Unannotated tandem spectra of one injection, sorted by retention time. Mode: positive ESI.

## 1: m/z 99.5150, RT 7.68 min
89.0066:24 90.5026:43 99.5133:100

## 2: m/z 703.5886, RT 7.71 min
184.0748:100 701.5515:9

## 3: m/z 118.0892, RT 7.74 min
117.0892:23 117.9292:13 118.0874:100

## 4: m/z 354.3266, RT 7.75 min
141.1665:13 175.1064:12 184.0741:42 264.2718:27 309.1273:15 313.3296:12 314.3053:17 331.3027:100 332.3097:43 349.3058:20

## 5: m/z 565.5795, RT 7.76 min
168.1589:15 281.2679:16 281.3008:24 282.2756:100 283.3068:14 309.3542:15 310.2685:25 310.3026:69 311.3148:24 327.3358:49

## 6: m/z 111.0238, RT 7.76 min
88.0106:77 98.9558:41 100.0092:56 109.0284:100

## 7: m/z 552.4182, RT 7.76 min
95.0161:40 104.1109:73 125.9319:52 184.0752:100 458.8236:37 537.0245:46 537.9909:42 550.6183:38 550.6544:61 550.6897:37

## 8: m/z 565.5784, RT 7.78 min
203.1001:10 230.9958:12 281.2939:20 282.2789:72 300.3182:10 309.3228:28 310.3094:100 311.3168:10 327.3345:13 563.3516:10

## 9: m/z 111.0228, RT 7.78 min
101.0236:27 106.0166:100 106.9946:96 109.0205:67

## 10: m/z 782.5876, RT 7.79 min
124.9993:4 184.0741:100 185.0765:6 436.2509:4

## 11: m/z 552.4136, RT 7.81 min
104.1120:30 121.1006:24 142.9313:15 176.9805:17 184.0722:100 223.0572:17 489.8015:15 510.9756:25 537.0016:16 550.6185:28

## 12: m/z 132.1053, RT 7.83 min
86.0980:72 91.9651:17 100.0113:30 113.9713:4 132.1042:100

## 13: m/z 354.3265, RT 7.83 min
93.0362:28 131.0885:23 184.0737:38 185.0742:33 264.2770:28 313.2970:15 314.2979:19 331.2990:100 332.3075:15 338.7646:21

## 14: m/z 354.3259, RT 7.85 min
99.0509:26 184.0750:50 264.2646:49 283.1239:23 313.2995:27 318.2351:28 331.2999:100 332.3024:58 333.2970:23 349.3087:42

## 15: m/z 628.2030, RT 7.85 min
223.0638:29 225.0453:16 267.0000:14 285.0104:36 355.0722:64 371.0972:100 372.0965:18 373.0988:21 429.0870:13 445.1116:12

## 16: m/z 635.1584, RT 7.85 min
117.9608:6 157.0152:5 222.8627:5 277.1668:5 371.1040:6 375.0985:7 377.1010:5 447.1231:5 506.3835:6 633.1450:100

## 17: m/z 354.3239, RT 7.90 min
77.0084:13 117.0722:20 160.0420:14 162.9539:15 251.2888:17 264.2726:33 315.8107:16 331.3008:100 332.3082:29 354.3238:85

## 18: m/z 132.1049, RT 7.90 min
86.0979:100 101.0098:16 112.0146:25 132.1044:96

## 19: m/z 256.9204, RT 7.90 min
98.9615:15 115.9623:24 119.9510:17 188.0288:12 210.8890:39 233.9031:100 235.9274:17

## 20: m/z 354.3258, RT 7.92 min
117.0743:35 184.0771:76 264.2735:79 265.2814:25 299.1945:23 313.2966:26 331.3048:93 332.3141:29 343.7988:37 354.3205:100

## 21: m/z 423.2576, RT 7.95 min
187.0343:18 359.2086:36 361.2065:35 377.2257:100 379.2213:29 395.2345:77 396.2362:20 400.2374:45 401.2388:33 402.2347:19

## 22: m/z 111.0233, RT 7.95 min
97.0062:100 100.0202:21

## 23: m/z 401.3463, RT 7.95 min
117.9620:17 126.9738:21 203.0191:17 289.1714:16 289.9541:22 335.8535:18 366.3089:18 369.0190:16 389.2725:18 401.3486:100

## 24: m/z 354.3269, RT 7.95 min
99.1203:32 111.0552:25 127.0730:25 136.0819:26 184.0750:100 293.1952:33 315.2544:30 331.2737:42 331.3085:62 332.3171:51

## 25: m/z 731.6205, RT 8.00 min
101.0784:7 109.1072:9 184.0740:100 185.0751:12 229.1815:6 259.2458:5 360.2379:5 529.0223:5 729.6218:9 731.6266:26

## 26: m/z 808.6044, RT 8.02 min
184.0757:100 185.0801:8 806.5122:5 806.5655:12

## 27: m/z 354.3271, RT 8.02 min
97.1022:20 98.1070:26 115.9661:18 184.0704:34 264.2743:28 299.8125:23 313.2917:47 331.3075:100 332.3113:39 349.3072:31

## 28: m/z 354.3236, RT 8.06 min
113.0778:12 131.0896:15 177.1293:8 184.0755:33 231.1071:7 264.2677:29 313.2929:12 331.3028:100 332.3015:14 343.2915:9

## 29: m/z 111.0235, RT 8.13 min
88.0015:56 97.9969:61 100.0102:100 109.0247:45

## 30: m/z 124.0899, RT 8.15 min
123.0826:6 123.9638:4 124.0440:10 124.0880:100

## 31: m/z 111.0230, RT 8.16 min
79.9979:44 88.0063:87 89.0015:53 97.0111:98 99.0707:22 100.0165:90 106.0158:61 109.0202:100

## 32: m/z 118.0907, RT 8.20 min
101.9498:26 118.0879:100

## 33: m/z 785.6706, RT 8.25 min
184.0746:100 185.0779:5 785.6596:12

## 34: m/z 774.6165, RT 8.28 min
184.0728:100 185.0805:8 771.5992:4 772.6032:7 772.6899:4

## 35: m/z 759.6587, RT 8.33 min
184.0744:100 323.3506:5 631.3784:4 735.9411:4 756.5609:5

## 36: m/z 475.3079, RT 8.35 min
251.0415:58 252.0488:12 307.1084:72 308.1197:13 335.2255:12 344.2315:17 363.1655:100 364.1833:16 419.2402:53 420.2280:18

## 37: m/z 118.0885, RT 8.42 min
101.1765:5 106.8099:10 115.0499:14 118.0883:100

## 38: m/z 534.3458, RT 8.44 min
281.2942:15 282.2736:21 307.1116:47 363.1716:69 364.1906:15 419.2273:55 420.2222:17 475.2949:100 476.3146:20 494.9644:18

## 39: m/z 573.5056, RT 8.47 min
101.0732:83 119.9592:53 163.1455:41 231.2154:59 341.1368:45 411.3677:42 466.1032:48 475.2993:100 537.1648:41 571.4262:49

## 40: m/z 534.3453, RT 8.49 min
251.0471:58 281.2879:23 282.2791:100 307.1086:44 308.1057:20 363.1718:58 406.3903:13 419.2347:52 475.2993:64 476.2937:28

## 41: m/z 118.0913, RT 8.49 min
117.0635:25 118.0871:100

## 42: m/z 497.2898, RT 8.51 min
107.0490:33 177.0596:29 284.8117:43 353.8084:23 399.3910:29 441.2123:100 442.2172:40 443.0062:27 482.3361:37 494.5652:52

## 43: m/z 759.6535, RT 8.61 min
184.0734:100 208.0990:6 287.2496:8 303.1234:6 317.0702:5 441.2965:5 486.9495:5 493.3755:6 719.0933:5 757.6215:5

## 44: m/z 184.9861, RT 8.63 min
116.9711:66 126.0486:32 140.1069:26 143.0707:30 150.9645:18 161.9694:100 167.0391:31 179.9836:41

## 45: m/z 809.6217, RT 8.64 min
184.0732:100 806.5776:7 807.5745:6

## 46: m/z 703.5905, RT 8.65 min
184.0738:100 185.0849:4

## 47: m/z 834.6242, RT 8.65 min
86.0950:5 184.0733:100 221.2393:4 277.9451:5 311.1606:4 321.1335:4 652.5403:5 831.5689:6 832.5785:20

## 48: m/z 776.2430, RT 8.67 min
184.0756:28 223.0652:34 299.0640:39 355.0721:63 371.1036:100 372.1041:41 373.0996:25 445.1234:46 503.1143:20 774.6144:29

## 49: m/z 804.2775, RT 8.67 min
125.0008:19 177.1658:12 182.0867:14 184.0727:100 184.8967:11 223.0663:11 265.9871:13 483.3231:11 623.4985:13 804.2684:69

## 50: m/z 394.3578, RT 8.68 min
110.9221:33 175.1267:82 184.0850:100 209.0728:68 251.1633:56 308.2375:94 323.2586:53 335.2127:30 377.2950:12 392.3566:66

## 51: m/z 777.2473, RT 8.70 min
184.0754:100 223.0701:34 316.0970:20 355.0718:36 371.0991:58 446.1212:20 503.1179:22 693.9763:29 774.6098:66 775.6021:35

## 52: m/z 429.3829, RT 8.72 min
121.1019:53 163.9067:59 165.0932:100 201.0922:45 303.2234:61 323.2509:55 335.3719:55 345.2711:53 346.1468:58 414.2299:69

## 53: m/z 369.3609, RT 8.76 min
85.0969:17 107.0802:18 109.1099:16 147.1215:22 160.0368:14 161.1297:21 162.1165:16 233.2331:14 367.2162:24 369.3568:100

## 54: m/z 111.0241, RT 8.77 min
89.0038:100

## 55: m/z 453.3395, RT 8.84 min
164.0791:12 187.0406:49 195.1390:12 203.1830:13 210.1480:12 222.1667:17 326.0449:13 369.3660:8 451.2256:13 453.3386:100

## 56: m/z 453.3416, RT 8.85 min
174.0730:34 187.0343:100 233.0734:28 287.1025:26 335.1716:30 381.2332:26 393.3719:32 426.3069:27 433.3115:32 451.2621:32

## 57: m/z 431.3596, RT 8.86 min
137.0696:15 163.1164:18 165.0930:51 167.0773:12 175.0672:18 231.1758:13 252.0966:17 348.2076:14 414.3600:16 429.3738:100

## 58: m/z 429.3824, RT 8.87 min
124.0856:28 165.0920:21 167.0645:21 171.1161:19 171.1336:24 185.1159:28 219.1320:22 275.9164:27 325.1414:20 429.3775:100

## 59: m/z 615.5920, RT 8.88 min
141.0951:17 158.1150:13 193.0903:17 196.0796:20 285.2677:12 355.0638:16 538.4744:12 559.5524:14 583.3790:12 615.5889:100

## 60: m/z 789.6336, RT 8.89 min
161.1323:6 175.1273:6 184.0719:100 185.0729:10 218.0069:6 244.2145:6 369.3668:6 786.6030:9 786.6498:9 787.5954:11

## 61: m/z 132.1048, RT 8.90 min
86.0995:71 101.0152:12 109.0164:13 132.1034:100

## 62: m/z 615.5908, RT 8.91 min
83.0613:94 181.1163:79 245.1191:83 309.1570:94 319.1809:100 325.3015:93 356.0808:99 367.3228:91 566.5257:57 574.0160:70

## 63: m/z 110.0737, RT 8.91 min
109.0725:27 109.2775:5 110.0723:100 110.1205:32

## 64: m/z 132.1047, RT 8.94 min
86.0954:44 110.0155:15 111.0144:19 115.9810:9 116.9661:11 132.1036:100

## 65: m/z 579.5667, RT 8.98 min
124.0835:64 178.9463:55 215.9959:55 295.2264:70 296.2565:82 324.2926:100 336.1865:65 563.5394:72 563.5594:80 577.4037:72

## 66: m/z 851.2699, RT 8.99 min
225.0443:18 285.0058:31 299.0542:26 355.0689:94 359.0303:25 371.0990:100 372.0977:19 445.1184:30 446.1221:33 808.0041:20

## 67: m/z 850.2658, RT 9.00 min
223.0633:18 299.0601:30 355.0701:100 356.0704:30 357.0665:21 359.0251:24 371.1000:88 372.1005:29 445.1147:36 446.1155:21

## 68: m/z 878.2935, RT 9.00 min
285.0114:96 338.2450:90 395.1603:76 440.9927:74 445.1133:100 550.4971:60 651.5629:89 710.5367:51 876.1600:76 876.6985:84

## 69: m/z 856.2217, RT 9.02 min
283.0486:47 285.0124:59 356.0695:48 357.0703:100 358.0800:47 361.0254:39 371.0901:53 373.0853:74 374.1000:47 797.5696:48

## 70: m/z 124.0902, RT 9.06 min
84.0563:100 105.9527:95 107.0600:90

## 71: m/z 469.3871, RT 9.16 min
149.1286:22 185.0168:5 286.9566:27 287.1785:41 309.1654:26 332.2063:14 343.1778:19 425.3683:6 467.4449:17 469.3916:100

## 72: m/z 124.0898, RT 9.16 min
83.0575:3 84.0640:2 124.0877:100

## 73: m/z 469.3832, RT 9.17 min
123.1146:13 167.0883:16 173.9681:14 175.0260:17 284.8239:14 317.2751:13 409.2507:15 423.3150:18 424.3297:15 469.3896:100

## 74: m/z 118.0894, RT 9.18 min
117.0653:14 118.0870:100 118.1185:14

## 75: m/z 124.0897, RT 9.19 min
123.0918:13 123.9647:4 124.0337:2 124.0877:100 124.1466:1

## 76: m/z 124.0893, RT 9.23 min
79.0528:4 124.0871:100

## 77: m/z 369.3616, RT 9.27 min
95.0879:82 133.1003:38 135.1168:75 147.1185:100 148.1279:36 161.1314:78 203.1777:45 243.2051:37 247.2452:36 274.2673:41

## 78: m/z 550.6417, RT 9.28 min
97.0656:54 101.0701:69 193.0271:81 221.1227:50 224.1008:61 282.2804:100 283.1103:54 298.3404:72 309.3318:58 350.2087:56

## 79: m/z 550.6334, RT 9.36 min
123.0423:10 225.0902:10 294.9125:10 298.3184:21 298.3644:11 305.1199:9 332.2015:15 383.2414:9 547.4914:9 550.6384:100

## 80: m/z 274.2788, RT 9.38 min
120.0768:39 191.1187:25 215.9746:24 215.9973:23 256.9504:11 259.0327:19 274.2789:100

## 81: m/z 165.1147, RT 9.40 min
120.0814:51 123.0848:62 124.0936:99 125.0835:73 125.8380:38 141.0772:100 148.0472:70 148.0944:91

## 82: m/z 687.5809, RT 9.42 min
135.1237:14 212.2099:17 280.0641:14 313.2122:15 319.2170:31 451.2029:18 573.3022:19 685.4322:100 685.5061:25 685.5581:70

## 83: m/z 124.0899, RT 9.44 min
105.9608:3 124.0880:100

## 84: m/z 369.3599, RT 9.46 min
105.0693:40 147.1160:24 160.1154:36 161.1329:100 185.1277:31 187.0381:31 241.9516:27 283.1263:30 353.1328:30 367.3300:29

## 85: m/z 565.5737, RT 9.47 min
209.1313:56 223.0619:21 235.1574:20 239.0907:27 281.2784:18 282.2769:67 283.2850:40 299.3117:39 310.3132:100 562.3203:19

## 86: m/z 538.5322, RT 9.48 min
124.0806:10 264.2715:51 269.0533:11 282.2855:100 283.2859:10 356.9992:10 453.3789:13 502.5212:11 520.4980:37 521.4817:10

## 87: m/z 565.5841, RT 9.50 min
128.1098:28 261.8589:28 281.2953:76 282.2821:54 294.1920:30 310.3050:100 311.3092:40 328.3244:37 563.4340:39 563.5612:32

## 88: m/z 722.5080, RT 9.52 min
439.2018:56 495.2666:82 496.2645:25 551.3296:47 552.3326:39 607.3926:47 663.4509:100 664.4672:44 665.4610:30 685.4355:87

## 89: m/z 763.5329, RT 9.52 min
97.0818:4 101.0733:100 102.0720:7 268.1150:5 495.2456:6 761.6023:5

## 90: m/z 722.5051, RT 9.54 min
383.1423:27 439.1992:41 440.1979:25 495.2739:58 551.3066:33 551.3265:30 607.4018:34 663.4550:100 664.4537:36 685.4253:67

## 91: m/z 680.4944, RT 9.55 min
328.0803:11 383.1406:18 439.2066:44 495.2691:34 551.3367:32 552.3245:15 607.3867:26 608.3928:11 663.4520:100 664.4544:42

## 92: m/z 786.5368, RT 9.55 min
124.0866:100 125.0847:24 184.0708:22 264.2695:7 604.5984:8 607.4183:8 663.4639:14 665.4523:7 783.6149:9 783.6655:7

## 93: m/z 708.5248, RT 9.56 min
327.0797:20 383.1387:41 439.2069:48 495.2625:58 496.2703:27 551.3288:48 607.3939:35 608.4030:16 663.4589:100 664.4643:44

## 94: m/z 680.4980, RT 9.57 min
327.0751:33 383.1408:40 439.1965:51 495.2645:69 551.3249:55 552.3227:23 607.3873:46 608.3955:22 663.4489:100 664.4543:43

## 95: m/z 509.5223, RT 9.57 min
226.2139:14 253.2603:21 254.2453:67 255.2474:21 271.2703:29 281.2872:12 282.2752:100 283.2851:12 309.3215:12 310.3028:15

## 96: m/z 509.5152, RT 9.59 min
95.0892:36 226.2154:68 254.2460:100 255.2427:32 271.2770:61 282.2883:81 283.2785:48 309.3359:43 310.3058:81 311.3222:34

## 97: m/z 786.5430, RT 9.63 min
123.0941:9 124.0875:100 125.0851:42 439.1962:8 495.2651:16 551.3187:7 607.3865:7 663.4519:33 664.4480:8 786.5409:16

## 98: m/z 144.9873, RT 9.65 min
85.0329:6 103.9595:12 121.9705:100 122.9646:7 123.9622:14 131.9621:8 144.9855:83

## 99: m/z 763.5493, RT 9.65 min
101.0736:100 102.0799:12 184.0740:49 291.1548:9 509.3051:8 523.2383:9 641.5487:12 683.5098:12 760.5691:12 761.4615:10

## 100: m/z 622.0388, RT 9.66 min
124.0912:10 194.9913:11 264.2682:23 306.9460:11 331.9543:31 475.9907:11 539.9901:11 604.5928:28 619.4755:14 622.0315:100

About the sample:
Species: Homo sapiens
Acquired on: maXis
Preparation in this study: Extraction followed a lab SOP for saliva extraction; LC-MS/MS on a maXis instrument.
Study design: Cultures of human cells and their media were analysed by LC-MS on a maXis instrument.
Method: maXis
Material: cell culture
Study: Human cell cultures
Repository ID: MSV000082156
